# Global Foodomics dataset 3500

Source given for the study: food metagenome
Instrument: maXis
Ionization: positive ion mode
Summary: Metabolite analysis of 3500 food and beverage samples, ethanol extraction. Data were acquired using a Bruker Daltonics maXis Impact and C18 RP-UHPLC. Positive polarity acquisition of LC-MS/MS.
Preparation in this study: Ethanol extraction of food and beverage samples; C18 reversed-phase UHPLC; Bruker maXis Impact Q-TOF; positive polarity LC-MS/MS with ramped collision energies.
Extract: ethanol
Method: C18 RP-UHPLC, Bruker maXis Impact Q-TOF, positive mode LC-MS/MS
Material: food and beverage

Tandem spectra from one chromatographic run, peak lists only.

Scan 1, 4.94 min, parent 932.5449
120.0831 / 6, 183.1527 / 9, 201.1087 / 6, 229.1045 / 6, 244.1326 / 7, 324.1829 / 6, 339.2081 / 31, 340.2119 / 6, 341.1892 / 10, 342.1913 / 19, 347.1780 / 15, 410.2464 / 20, 442.2569 / 6, 460.2649 / 7, 470.2520 / 30, 471.2545 / 8, 513.2941 / 10, 541.2910 / 40, 542.2948 / 15, 557.3199 / 14, 591.3618 / 9, 660.3646 / 10, 670.4039 / 8, 688.3622 / 30, 689.3660 / 15, 801.4508 / 22, 802.4529 / 13, 932.5444 / 100

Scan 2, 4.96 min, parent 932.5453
86.0981 / 11, 120.0826 / 20, 136.0789 / 17, 183.1532 / 22, 200.1072 / 12, 229.1046 / 15, 244.1329 / 37, 324.1787 / 12, 339.2080 / 35, 341.1882 / 60, 342.1914 / 35, 347.1776 / 20, 359.2203 / 12, 410.2488 / 32, 470.2520 / 31, 471.2561 / 13, 513.2976 / 13, 527.2927 / 12, 541.2902 / 47, 542.2935 / 16, 557.3162 / 15, 591.3615 / 12, 660.3677 / 13, 688.3619 / 39, 689.3686 / 21, 801.4498 / 26, 802.4454 / 17, 932.5459 / 100

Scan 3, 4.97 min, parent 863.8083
70.0676 / 22, 86.0976 / 19, 120.0828 / 33, 136.0789 / 42, 143.1200 / 37, 169.1374 / 67, 197.1311 / 67, 198.1318 / 19, 199.1130 / 15, 211.1482 / 17, 217.1376 / 19, 226.1240 / 17, 231.1752 / 20, 233.1332 / 35, 244.1317 / 31, 251.1551 / 24, 258.1107 / 18, 261.1289 / 25, 292.1358 / 26, 328.2304 / 100, 329.2310 / 33, 341.1876 / 86, 342.1885 / 20, 649.3343 / 33, 649.8357 / 21, 722.8649 / 23, 734.3920 / 17, 779.9173 / 17

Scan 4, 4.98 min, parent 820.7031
101.0736 / 10, 104.0541 / 9, 110.0750 / 10, 120.0830 / 30, 129.1059 / 11, 136.0789 / 21, 147.0800 / 22, 169.1354 / 10, 183.1538 / 11, 197.1309 / 15, 211.1495 / 13, 217.1326 / 10, 226.1232 / 12, 234.1280 / 13, 235.1218 / 9, 244.1324 / 74, 245.1342 / 20, 251.1544 / 62, 252.1525 / 11, 263.1428 / 13, 278.1564 / 14, 296.1658 / 19, 337.2299 / 10, 341.1880 / 100, 342.1907 / 35, 364.2425 / 46, 365.2451 / 15, 395.2346 / 14

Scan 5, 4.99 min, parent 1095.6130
183.1520 / 8, 332.2038 / 8, 339.2101 / 33, 342.1920 / 17, 347.1781 / 13, 410.2483 / 28, 411.2520 / 8, 460.2642 / 13, 470.2534 / 33, 471.2540 / 7, 513.2955 / 9, 541.2913 / 45, 542.2945 / 14, 557.3197 / 21, 573.3522 / 6, 660.3679 / 12, 670.4047 / 18, 671.4075 / 7, 688.3629 / 39, 689.3645 / 14, 773.4536 / 10, 783.4951 / 12, 801.4480 / 40, 802.4520 / 19, 803.4539 / 6, 914.5348 / 34, 915.5377 / 17, 1095.6127 / 100

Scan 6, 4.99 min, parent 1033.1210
86.0988 / 12, 120.0829 / 21, 136.0787 / 29, 156.1417 / 100, 157.1428 / 11, 169.1364 / 12, 183.1541 / 14, 197.1339 / 17, 211.1495 / 15, 231.1752 / 22, 244.1336 / 25, 258.1126 / 19, 292.1361 / 16, 319.2070 / 26, 324.2357 / 12, 341.1889 / 20, 347.2054 / 21, 421.1812 / 15, 441.3187 / 33, 475.2641 / 49, 476.2695 / 12, 604.3103 / 63, 605.3107 / 23, 615.8783 / 11, 616.3865 / 12, 730.9673 / 20, 731.4725 / 15, 1033.1205 / 42

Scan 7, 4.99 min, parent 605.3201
86.0991 / 35, 101.0727 / 11, 120.0830 / 100, 121.0865 / 11, 132.1021 / 12, 183.1536 / 30, 211.1491 / 17, 228.1765 / 13, 233.1716 / 10, 245.1905 / 35, 278.1345 / 16, 297.0973 / 16, 325.0903 / 19, 327.1067 / 21, 337.0903 / 18, 339.2114 / 64, 340.2127 / 13, 345.1203 / 29, 355.1034 / 36, 356.1033 / 15, 356.1598 / 14, 363.1285 / 10, 373.1170 / 18, 410.2510 / 45, 411.2514 / 17, 422.1474 / 11, 535.2283 / 11, 565.2419 / 16

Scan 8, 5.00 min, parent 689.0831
70.0671 / 6, 86.0983 / 10, 120.0833 / 6, 136.0780 / 9, 156.1413 / 100, 157.1444 / 14, 169.1339 / 6, 181.1007 / 4, 183.1526 / 11, 197.1323 / 5, 211.1466 / 7, 231.1780 / 11, 258.1104 / 7, 292.1365 / 4, 319.2090 / 21, 320.2141 / 4, 326.1782 / 4, 339.2056 / 5, 347.2060 / 18, 376.2180 / 6, 410.2456 / 8, 421.1716 / 5, 447.2711 / 4, 475.2696 / 19, 604.3079 / 23, 605.3128 / 18, 654.3826 / 5, 683.4217 / 5

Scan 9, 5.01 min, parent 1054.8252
86.0989 / 35, 120.0834 / 40, 129.1054 / 35, 136.0783 / 97, 157.1373 / 57, 169.1369 / 27, 183.1525 / 34, 185.1323 / 34, 197.1334 / 27, 211.1493 / 29, 226.1238 / 33, 231.1747 / 25, 244.0983 / 47, 244.1349 / 35, 292.1359 / 53, 299.1780 / 56, 357.1866 / 29, 405.2233 / 39, 428.2240 / 100, 429.2259 / 32, 541.3077 / 30, 907.0096 / 28, 907.5060 / 37, 928.5206 / 54, 929.5272 / 28, 1042.5692 / 36, 1045.0856 / 24, 1054.8265 / 36

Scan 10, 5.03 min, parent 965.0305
86.0990 / 38, 120.0836 / 81, 129.1055 / 36, 136.0787 / 100, 169.1375 / 68, 183.1529 / 38, 197.1341 / 55, 211.1498 / 34, 231.1746 / 91, 258.1150 / 41, 292.1361 / 47, 341.1891 / 35, 421.1826 / 47, 441.3178 / 42, 556.3538 / 37, 615.8859 / 36, 638.4083 / 57, 638.9102 / 31, 640.3806 / 37, 730.9655 / 40, 858.1617 / 43, 858.4933 / 49, 858.8284 / 46, 907.1807 / 34, 907.5151 / 62, 907.8487 / 38, 945.2158 / 43, 945.5487 / 46

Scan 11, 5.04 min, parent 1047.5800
183.1534 / 28, 211.1478 / 23, 228.1761 / 11, 339.2109 / 100, 340.2119 / 22, 344.1355 / 33, 347.1796 / 24, 410.2505 / 52, 411.2535 / 14, 457.2207 / 25, 460.2646 / 12, 557.3207 / 32, 558.3241 / 12, 585.2844 / 33, 591.3641 / 29, 592.3640 / 11, 656.3228 / 80, 657.3237 / 30, 670.4073 / 21, 672.3488 / 12, 801.5051 / 41, 802.5089 / 21, 803.3934 / 65, 804.3951 / 32, 805.3956 / 11, 916.4784 / 56, 917.4833 / 29, 1047.5775 / 59

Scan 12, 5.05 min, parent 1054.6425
136.0791 / 68, 169.1378 / 24, 181.1019 / 22, 183.1536 / 22, 197.1298 / 17, 199.1841 / 18, 211.1496 / 35, 216.1026 / 17, 227.1814 / 48, 231.1741 / 19, 244.1344 / 30, 277.1618 / 18, 292.1360 / 73, 341.1873 / 20, 390.2483 / 22, 405.2228 / 30, 407.2747 / 17, 421.1849 / 41, 428.2249 / 21, 441.3188 / 48, 518.3080 / 36, 534.2657 / 22, 583.3340 / 21, 619.3651 / 23, 647.3533 / 70, 648.3555 / 25, 956.5712 / 18, 1054.6432 / 100

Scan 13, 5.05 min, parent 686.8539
86.0993 / 31, 120.0836 / 100, 121.0867 / 17, 136.0793 / 21, 182.0853 / 32, 183.1514 / 14, 200.1089 / 15, 211.1485 / 18, 227.1812 / 15, 228.1778 / 14, 295.1726 / 61, 297.0959 / 14, 325.0919 / 16, 327.1091 / 22, 337.0933 / 22, 339.2088 / 100, 340.2115 / 19, 347.1780 / 16, 355.1027 / 43, 356.1634 / 25, 391.6829 / 20, 392.1828 / 13, 410.2505 / 70, 411.2541 / 19, 465.2172 / 15, 535.2362 / 17, 557.3257 / 22, 565.2457 / 18

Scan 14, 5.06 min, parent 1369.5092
197.1324 / 18, 227.1078 / 28, 296.2048 / 17, 314.1761 / 17, 326.1791 / 42, 339.2104 / 32, 342.1898 / 25, 393.1888 / 19, 395.2725 / 21, 409.2451 / 20, 410.2491 / 20, 455.2774 / 25, 514.2445 / 24, 555.3445 / 17, 583.3390 / 100, 584.3381 / 26, 638.3654 / 43, 639.3678 / 17, 670.4084 / 17, 718.3619 / 41, 719.3636 / 22, 764.3483 / 35, 911.4201 / 28, 1024.4977 / 25, 1032.6344 / 30, 1195.6444 / 19, 1300.6924 / 26, 1301.6990 / 17

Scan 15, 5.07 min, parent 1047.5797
86.0976 / 25, 120.0827 / 40, 136.0781 / 40, 169.1363 / 38, 183.1528 / 43, 197.1333 / 30, 211.1484 / 43, 226.1246 / 27, 296.2062 / 25, 326.1790 / 29, 339.2105 / 100, 344.1365 / 37, 347.1792 / 26, 410.2481 / 57, 457.2233 / 29, 557.3213 / 34, 583.3384 / 39, 585.2810 / 48, 591.3647 / 33, 638.3661 / 31, 656.3234 / 80, 657.3229 / 45, 670.4071 / 26, 801.5032 / 41, 803.3987 / 62, 804.3984 / 36, 916.4837 / 60, 1047.5796 / 58

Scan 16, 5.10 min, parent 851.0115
70.0680 / 11, 86.0990 / 15, 169.1378 / 67, 183.1540 / 29, 197.1334 / 15, 211.1496 / 35, 231.1761 / 49, 324.2364 / 17, 338.1432 / 58, 339.1465 / 12, 409.2184 / 58, 410.2210 / 15, 437.2143 / 100, 438.2174 / 27, 441.3186 / 34, 442.3212 / 11, 510.8152 / 9, 550.3005 / 36, 551.3047 / 12, 607.3225 / 14, 615.8860 / 8, 630.8558 / 11, 631.3580 / 10, 679.3829 / 9, 679.8852 / 8, 683.4159 / 8, 711.4102 / 11, 736.4278 / 8

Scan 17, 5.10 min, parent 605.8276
86.0992 / 37, 120.0837 / 36, 123.0480 / 11, 136.0785 / 70, 165.0587 / 48, 171.0806 / 51, 172.1135 / 11, 182.0864 / 68, 183.1535 / 50, 184.1587 / 11, 200.1068 / 17, 211.1489 / 35, 219.0842 / 56, 219.1163 / 13, 228.1775 / 15, 233.1694 / 10, 247.0805 / 22, 295.1718 / 36, 339.2125 / 100, 340.2135 / 25, 344.1357 / 21, 347.1807 / 23, 410.2516 / 62, 411.2529 / 15, 460.2726 / 9, 529.3249 / 11, 557.3231 / 37, 558.3239 / 11

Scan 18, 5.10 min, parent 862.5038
70.0684 / 4, 86.0994 / 5, 169.1375 / 18, 183.1528 / 9, 197.1339 / 5, 211.1492 / 10, 231.1759 / 14, 324.2379 / 4, 338.1440 / 16, 409.2193 / 14, 410.2238 / 3, 437.2150 / 24, 438.2161 / 8, 441.3184 / 11, 442.3196 / 3, 550.3023 / 10, 607.3238 / 5, 630.8569 / 3, 631.3559 / 3, 679.3835 / 3, 679.8876 / 3, 711.4113 / 3, 741.9620 / 5, 742.4604 / 3, 792.9769 / 3, 812.4679 / 5, 812.9659 / 5, 862.5037 / 100

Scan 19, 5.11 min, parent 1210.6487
136.0785 / 23, 183.1546 / 20, 197.1334 / 25, 244.1350 / 30, 296.2019 / 35, 314.1813 / 21, 339.2108 / 100, 340.1713 / 26, 340.2152 / 24, 341.1908 / 39, 344.1332 / 21, 410.2515 / 44, 557.3176 / 29, 585.2823 / 32, 638.3666 / 30, 656.3223 / 92, 657.3277 / 28, 754.4214 / 21, 785.4382 / 20, 803.3931 / 73, 804.3984 / 44, 916.4837 / 100, 917.4865 / 49, 918.4866 / 27, 1029.5640 / 69, 1030.5729 / 41, 1031.5785 / 20, 1210.6460 / 47

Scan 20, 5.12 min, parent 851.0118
70.0676 / 14, 86.0992 / 21, 120.0835 / 14, 169.1376 / 86, 183.1539 / 40, 197.1322 / 21, 211.1497 / 40, 217.1393 / 9, 231.1753 / 40, 244.1367 / 10, 310.2181 / 9, 324.2358 / 18, 338.1426 / 67, 339.1474 / 11, 409.2183 / 60, 410.2215 / 14, 437.2138 / 100, 438.2182 / 26, 441.3185 / 35, 442.3192 / 12, 550.2997 / 44, 551.3020 / 12, 607.3250 / 18, 630.8559 / 11, 631.3561 / 12, 679.3831 / 9, 683.4140 / 10, 711.4121 / 13

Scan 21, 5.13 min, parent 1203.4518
136.0801 / 59, 169.1378 / 55, 197.1334 / 63, 211.1483 / 34, 231.1760 / 71, 292.1370 / 46, 421.1868 / 42, 426.2463 / 59, 441.3174 / 95, 539.3325 / 65, 615.8865 / 38, 730.9718 / 94, 731.4711 / 88, 735.4600 / 55, 852.8199 / 58, 901.5089 / 43, 901.8480 / 43, 939.5389 / 45, 939.8722 / 46, 977.2364 / 39, 1074.6084 / 36, 1094.6958 / 42, 1116.9575 / 36, 1117.2963 / 58, 1117.6290 / 55, 1117.9628 / 41, 1151.7255 / 100, 1152.7229 / 68

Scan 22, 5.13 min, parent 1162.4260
120.0843 / 48, 136.0791 / 81, 169.1384 / 78, 197.1339 / 67, 211.1507 / 42, 231.1765 / 66, 234.1380 / 39, 244.1359 / 67, 258.1138 / 44, 292.1361 / 49, 293.1949 / 38, 310.2208 / 42, 311.2067 / 38, 321.1888 / 41, 326.1800 / 41, 339.2020 / 47, 421.1819 / 51, 441.3190 / 90, 475.2339 / 61, 583.3372 / 49, 615.8864 / 45, 730.9709 / 95, 731.4729 / 96, 731.9716 / 53, 1094.6968 / 50, 1095.7026 / 46, 1151.7235 / 100, 1152.7251 / 77

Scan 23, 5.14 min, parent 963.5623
120.0832 / 66, 129.1043 / 32, 136.0791 / 100, 169.1381 / 65, 197.1335 / 57, 211.1489 / 32, 217.1378 / 29, 226.1239 / 31, 227.1082 / 35, 231.1760 / 57, 244.1340 / 57, 292.1352 / 28, 296.2031 / 28, 323.1793 / 25, 340.1700 / 28, 341.1882 / 27, 342.1896 / 27, 392.2020 / 28, 395.2380 / 26, 410.2131 / 25, 426.2462 / 28, 441.3170 / 26, 475.2315 / 27, 583.3376 / 37, 616.3953 / 26, 638.3710 / 25, 640.3805 / 31, 852.8209 / 25

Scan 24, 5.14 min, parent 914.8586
120.0845 / 42, 136.0798 / 47, 169.1381 / 36, 183.1528 / 21, 197.1340 / 23, 199.1139 / 34, 217.1373 / 27, 226.1229 / 39, 227.1093 / 70, 244.1358 / 36, 245.1343 / 35, 249.1333 / 26, 296.2039 / 28, 326.1788 / 47, 340.1689 / 56, 341.1885 / 33, 342.1925 / 37, 425.2653 / 23, 427.2798 / 22, 453.2577 / 51, 454.2580 / 20, 455.2761 / 28, 475.2339 / 82, 583.3383 / 100, 584.3417 / 40, 638.3703 / 36, 639.3711 / 22, 653.3795 / 65

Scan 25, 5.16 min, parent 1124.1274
120.0837 / 76, 136.0788 / 81, 169.1378 / 84, 185.1688 / 58, 197.1332 / 98, 211.1500 / 41, 213.1647 / 61, 226.1233 / 38, 231.1763 / 65, 258.1154 / 47, 292.1360 / 59, 310.2197 / 100, 421.1823 / 62, 441.3180 / 91, 475.2323 / 40, 730.9693 / 89, 731.4713 / 79, 744.0983 / 57, 744.4330 / 44, 793.1209 / 39, 830.8174 / 46, 868.5135 / 40, 1008.2335 / 39, 1008.5714 / 65, 1008.9037 / 67, 1009.2396 / 44, 1094.6953 / 61, 1115.6444 / 45

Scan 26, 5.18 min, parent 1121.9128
86.0991 / 43, 120.0833 / 77, 136.0792 / 87, 169.1369 / 92, 185.1703 / 39, 197.1334 / 100, 211.1477 / 45, 213.1652 / 51, 231.1752 / 63, 244.1346 / 50, 258.1158 / 38, 292.1367 / 47, 310.2215 / 66, 326.1797 / 38, 354.2212 / 41, 421.1809 / 53, 441.3198 / 70, 583.3369 / 69, 638.3663 / 46, 730.9706 / 72, 731.4712 / 55, 731.9752 / 40, 743.7627 / 41, 744.0950 / 37, 744.4290 / 39, 1008.5707 / 55, 1009.2394 / 37, 1094.7047 / 46

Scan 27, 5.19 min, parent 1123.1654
86.0992 / 46, 120.0833 / 62, 136.0800 / 69, 169.1378 / 100, 183.1537 / 35, 185.1675 / 38, 197.1328 / 91, 211.1487 / 36, 213.1640 / 42, 226.1252 / 38, 231.1761 / 58, 244.1373 / 37, 292.1382 / 47, 296.2051 / 34, 310.2182 / 94, 340.1703 / 36, 354.2224 / 40, 421.1829 / 37, 441.3187 / 55, 583.3386 / 34, 638.3671 / 34, 673.3715 / 34, 730.9715 / 79, 731.4717 / 64, 731.9724 / 37, 743.7619 / 42, 1008.5647 / 45, 1094.6968 / 47

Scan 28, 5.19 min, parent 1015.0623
86.0989 / 40, 110.0749 / 31, 120.0834 / 100, 129.1053 / 49, 136.0794 / 92, 169.1384 / 41, 183.1537 / 39, 197.1331 / 55, 201.1280 / 37, 217.1382 / 69, 226.1227 / 57, 244.1352 / 64, 245.1334 / 41, 278.1575 / 30, 296.1690 / 32, 296.2028 / 30, 323.1817 / 33, 326.1786 / 42, 340.1721 / 41, 342.1902 / 36, 392.2030 / 44, 395.2399 / 41, 410.2172 / 31, 491.2736 / 32, 526.2835 / 40, 583.3378 / 53, 638.3682 / 31, 933.5623 / 32

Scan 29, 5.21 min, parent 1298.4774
169.1380 / 27, 197.1343 / 30, 199.1153 / 18, 217.1401 / 25, 226.1235 / 18, 227.1089 / 58, 230.1196 / 18, 244.1374 / 25, 245.1319 / 21, 249.1336 / 27, 296.2079 / 30, 326.1779 / 44, 340.1698 / 37, 341.1905 / 29, 342.1906 / 31, 395.2717 / 20, 453.2580 / 22, 455.2744 / 31, 475.2341 / 100, 476.2393 / 28, 537.3160 / 24, 583.3376 / 96, 584.3416 / 38, 638.3683 / 57, 639.3673 / 25, 1032.6353 / 33, 1057.5654 / 39, 1058.5646 / 26

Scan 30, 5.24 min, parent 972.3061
86.0992 / 38, 101.0742 / 29, 120.0836 / 100, 129.1046 / 29, 136.0796 / 91, 169.1374 / 63, 183.1553 / 23, 197.1334 / 34, 211.1492 / 32, 217.1391 / 25, 226.1264 / 30, 231.1767 / 48, 245.1340 / 37, 249.1292 / 22, 251.1478 / 35, 269.1567 / 38, 278.1596 / 22, 279.1416 / 39, 292.1355 / 39, 297.1504 / 34, 354.2245 / 24, 367.2464 / 24, 395.2361 / 29, 421.1826 / 25, 441.3184 / 29, 615.8871 / 32, 649.3455 / 27, 730.9736 / 29

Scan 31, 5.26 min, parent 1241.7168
231.1769 / 41, 261.1302 / 43, 441.3186 / 96, 613.8199 / 43, 649.3394 / 88, 649.8425 / 57, 722.8719 / 46, 723.3741 / 43, 730.9722 / 83, 731.4737 / 65, 734.3928 / 78, 734.8937 / 62, 779.4146 / 46, 779.9175 / 38, 807.9294 / 79, 808.4282 / 65, 864.4726 / 100, 864.9724 / 82, 865.4735 / 52, 921.0155 / 60, 921.5177 / 68, 1094.7001 / 54, 1131.1031 / 76, 1131.6058 / 87, 1132.1061 / 52, 1151.7218 / 99, 1152.7242 / 64, 1241.7118 / 68

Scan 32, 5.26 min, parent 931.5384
86.0987 / 49, 120.0836 / 59, 136.0795 / 81, 143.1214 / 67, 169.1378 / 64, 183.1531 / 47, 197.1338 / 56, 211.1488 / 42, 231.1757 / 88, 233.1346 / 68, 258.1155 / 40, 261.1295 / 51, 292.1378 / 57, 421.1822 / 34, 441.3196 / 40, 613.8187 / 44, 614.3203 / 34, 649.3386 / 100, 649.8397 / 65, 722.8760 / 60, 723.3749 / 51, 734.3938 / 36, 734.8930 / 38, 779.4156 / 58, 779.9162 / 44, 835.9612 / 35, 836.4654 / 41, 921.5443 / 36

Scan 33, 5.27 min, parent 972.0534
70.0687 / 20, 86.0993 / 42, 110.0749 / 24, 120.0838 / 100, 129.1058 / 24, 136.0786 / 75, 169.1389 / 46, 181.1022 / 18, 183.1533 / 35, 187.1480 / 27, 197.1333 / 47, 211.1504 / 41, 217.1382 / 47, 226.1254 / 32, 231.1772 / 30, 245.1348 / 32, 251.1547 / 18, 258.1131 / 25, 278.1567 / 20, 292.1381 / 41, 296.1669 / 31, 340.1699 / 23, 367.2433 / 33, 395.2411 / 29, 421.1780 / 19, 441.3190 / 28, 583.3388 / 21, 730.9711 / 25

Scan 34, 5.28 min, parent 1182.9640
120.0842 / 100, 129.1041 / 41, 136.0791 / 72, 169.1380 / 75, 183.1541 / 53, 187.1494 / 83, 197.1328 / 65, 211.1507 / 53, 226.1239 / 44, 231.1768 / 79, 258.1143 / 42, 292.1352 / 45, 296.1657 / 40, 367.2419 / 46, 395.2364 / 77, 441.3213 / 65, 526.2842 / 61, 579.8085 / 44, 673.3596 / 59, 730.9705 / 79, 731.4729 / 93, 742.3901 / 90, 742.8952 / 91, 743.3932 / 46, 1014.5579 / 41, 1094.6987 / 56, 1151.7249 / 96, 1152.7246 / 60

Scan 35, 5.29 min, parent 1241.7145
136.0795 / 36, 169.1377 / 36, 211.1497 / 41, 231.1763 / 37, 233.1332 / 46, 292.1406 / 38, 441.3185 / 72, 649.3413 / 66, 722.8752 / 40, 730.9701 / 82, 731.4714 / 55, 734.3920 / 72, 779.4158 / 39, 779.9156 / 37, 807.9268 / 57, 808.4308 / 47, 864.4720 / 77, 864.9710 / 64, 865.4730 / 52, 921.0175 / 39, 921.5160 / 60, 1094.6997 / 41, 1131.0990 / 47, 1131.5999 / 72, 1132.1021 / 42, 1151.7188 / 100, 1152.7213 / 50, 1241.7042 / 37

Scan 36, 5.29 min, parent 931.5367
70.0684 / 36, 84.0463 / 28, 86.0992 / 44, 101.0740 / 35, 120.0835 / 83, 136.0784 / 100, 143.1207 / 37, 169.1376 / 77, 183.1536 / 47, 197.1329 / 62, 211.1488 / 41, 217.1387 / 34, 226.1258 / 34, 231.1759 / 53, 233.1343 / 44, 245.1343 / 27, 258.1143 / 27, 261.1301 / 39, 292.1350 / 33, 296.1672 / 28, 421.1809 / 32, 441.3177 / 26, 649.3393 / 50, 649.8418 / 36, 722.8719 / 28, 779.4154 / 29, 779.9196 / 29, 921.5402 / 26

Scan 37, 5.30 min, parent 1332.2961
110.0742 / 26, 136.0792 / 35, 169.1385 / 46, 183.1541 / 37, 197.1331 / 52, 217.1409 / 29, 231.1755 / 89, 258.1167 / 27, 296.1665 / 31, 326.1777 / 29, 354.2227 / 40, 395.2378 / 53, 421.1817 / 28, 441.3188 / 60, 526.2801 / 41, 615.8862 / 46, 616.3874 / 27, 672.9323 / 26, 673.3527 / 44, 730.9702 / 92, 731.4716 / 100, 731.9706 / 43, 1094.7029 / 59, 1095.7029 / 36, 1151.7202 / 79, 1152.7272 / 63, 1153.7340 / 27, 1264.8191 / 28

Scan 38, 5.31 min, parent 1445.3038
169.1378 / 31, 183.1534 / 22, 211.1492 / 35, 217.1380 / 41, 226.1608 / 33, 231.1749 / 47, 233.1006 / 47, 245.1340 / 37, 261.0966 / 29, 395.2371 / 24, 441.3156 / 81, 475.2282 / 21, 526.2822 / 21, 615.8873 / 28, 673.3487 / 24, 714.3973 / 25, 730.9675 / 100, 731.4708 / 81, 731.9729 / 29, 795.4925 / 26, 893.4438 / 27, 898.5706 / 25, 1094.6963 / 51, 1095.6956 / 38, 1151.7230 / 92, 1152.7246 / 60, 1153.7256 / 22, 1218.6166 / 34

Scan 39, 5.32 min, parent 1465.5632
136.0780 / 21, 169.1384 / 33, 183.1540 / 27, 197.1329 / 38, 211.1503 / 21, 217.1390 / 31, 226.1605 / 31, 231.1756 / 41, 233.0997 / 21, 245.1344 / 27, 369.1206 / 25, 387.1281 / 22, 441.3184 / 94, 475.2307 / 25, 526.2812 / 27, 615.8878 / 29, 633.3513 / 20, 672.4265 / 22, 730.9703 / 70, 731.4697 / 100, 731.9695 / 39, 1094.7040 / 42, 1095.6989 / 34, 1151.7180 / 85, 1152.7211 / 68, 1264.8085 / 26, 1460.9343 / 63, 1461.9377 / 60

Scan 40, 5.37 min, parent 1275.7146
197.1349 / 11, 199.1107 / 11, 217.1360 / 12, 227.1072 / 40, 245.1339 / 11, 296.2032 / 16, 326.1826 / 21, 340.1696 / 24, 342.1878 / 12, 365.2266 / 13, 395.2722 / 11, 409.2513 / 13, 455.2776 / 23, 475.2319 / 100, 476.2357 / 21, 537.3205 / 12, 583.3350 / 71, 584.3364 / 25, 638.3625 / 26, 639.3708 / 11, 868.4832 / 13, 871.4869 / 11, 1032.6327 / 38, 1033.6354 / 18, 1057.5652 / 40, 1058.5530 / 18, 1059.5652 / 11, 1186.6471 / 11

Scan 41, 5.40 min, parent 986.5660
70.0670 / 31, 86.0990 / 42, 101.0728 / 30, 120.0828 / 100, 129.1044 / 30, 136.0787 / 89, 169.1371 / 66, 173.1317 / 26, 183.1534 / 41, 197.1324 / 62, 211.1483 / 49, 217.1384 / 32, 226.1227 / 37, 231.1742 / 61, 245.1334 / 29, 258.1135 / 49, 278.1562 / 26, 292.1353 / 51, 326.1786 / 41, 367.2413 / 28, 395.2357 / 30, 421.1806 / 43, 441.3148 / 38, 526.2743 / 28, 730.9668 / 38, 731.4689 / 40, 742.3902 / 28, 742.8891 / 28

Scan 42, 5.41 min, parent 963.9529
84.0457 / 21, 86.0992 / 33, 120.0829 / 100, 129.1037 / 23, 136.0780 / 55, 167.0857 / 27, 169.1366 / 43, 173.1318 / 27, 183.1519 / 21, 185.0957 / 38, 187.1475 / 22, 197.1323 / 31, 215.1443 / 22, 217.1381 / 70, 226.1225 / 30, 226.1600 / 32, 231.1747 / 33, 233.0991 / 45, 245.1337 / 45, 258.1148 / 23, 261.0976 / 24, 278.1569 / 22, 292.1354 / 27, 296.1693 / 21, 354.2214 / 20, 395.2386 / 31, 421.1783 / 21, 714.3952 / 27

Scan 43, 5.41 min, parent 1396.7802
136.0804 / 16, 227.1083 / 38, 326.1772 / 54, 327.1779 / 17, 340.1683 / 24, 342.1905 / 17, 409.2505 / 27, 453.2542 / 22, 455.2726 / 21, 475.2335 / 88, 476.2388 / 21, 514.2398 / 20, 583.3363 / 100, 584.3408 / 28, 620.3566 / 19, 638.3638 / 57, 639.3694 / 22, 718.3612 / 32, 719.3641 / 14, 908.5074 / 21, 984.5714 / 22, 1032.6244 / 45, 1033.6376 / 26, 1057.5590 / 43, 1058.5621 / 26, 1059.5631 / 15, 1300.6958 / 29, 1301.7045 / 20

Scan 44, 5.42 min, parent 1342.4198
227.1070 / 33, 296.2021 / 14, 300.1962 / 17, 308.2045 / 9, 326.1777 / 32, 340.1669 / 14, 342.1871 / 13, 409.2529 / 9, 453.2555 / 9, 455.2740 / 14, 463.2660 / 9, 475.2314 / 100, 476.2358 / 24, 477.2323 / 9, 583.3347 / 65, 584.3385 / 23, 585.3428 / 8, 603.2872 / 10, 638.3629 / 21, 707.3914 / 9, 933.5535 / 10, 968.0411 / 9, 1032.6293 / 27, 1033.6309 / 19, 1034.6324 / 8, 1057.5574 / 36, 1058.5638 / 26, 1071.6167 / 10

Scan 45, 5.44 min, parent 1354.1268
136.0786 / 22, 169.1381 / 20, 197.1315 / 22, 201.1284 / 18, 211.1488 / 16, 227.1070 / 31, 231.1776 / 22, 300.1974 / 34, 326.1760 / 46, 340.1689 / 17, 441.3142 / 21, 475.2311 / 100, 476.2365 / 27, 489.2437 / 34, 526.2769 / 22, 583.3349 / 44, 638.3599 / 30, 672.4260 / 18, 673.3486 / 18, 730.9706 / 21, 731.4658 / 31, 1032.6268 / 17, 1056.0793 / 17, 1056.5935 / 29, 1057.5654 / 29, 1106.0869 / 15, 1151.7212 / 31, 1152.7145 / 18

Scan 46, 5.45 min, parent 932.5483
86.0989 / 34, 136.0780 / 100, 169.1359 / 64, 183.1518 / 40, 197.1326 / 61, 211.1485 / 44, 231.1755 / 68, 258.1129 / 55, 292.1357 / 50, 310.2197 / 26, 339.2086 / 37, 342.1922 / 36, 421.1818 / 30, 441.3150 / 42, 470.2516 / 27, 539.3052 / 28, 541.2905 / 33, 603.3330 / 28, 615.8853 / 29, 667.8566 / 35, 668.3571 / 40, 670.4050 / 25, 688.3633 / 37, 730.9712 / 38, 731.4694 / 39, 801.4457 / 50, 914.5350 / 80, 915.5359 / 37

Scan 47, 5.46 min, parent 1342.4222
201.1276 / 11, 226.1256 / 9, 227.1075 / 32, 249.1326 / 12, 300.1978 / 12, 326.1784 / 27, 340.1681 / 15, 342.1856 / 9, 395.2675 / 10, 453.2567 / 13, 455.2733 / 15, 475.2315 / 100, 476.2350 / 22, 477.2333 / 10, 537.3146 / 12, 583.3348 / 66, 584.3348 / 22, 603.2886 / 10, 609.3541 / 9, 638.3618 / 30, 639.3660 / 10, 707.3862 / 13, 864.4771 / 10, 933.5629 / 13, 1032.6276 / 23, 1033.6313 / 21, 1057.5565 / 39, 1058.5634 / 21

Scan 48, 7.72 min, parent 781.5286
184.0712 / 2, 781.5284 / 100

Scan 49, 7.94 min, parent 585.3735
558.0129 / 5, 585.3706 / 100

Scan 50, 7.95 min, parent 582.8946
133.0867 / 100

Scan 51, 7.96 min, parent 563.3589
144.0746 / 5, 177.1122 / 9, 282.2770 / 14, 333.1912 / 5, 563.3587 / 100
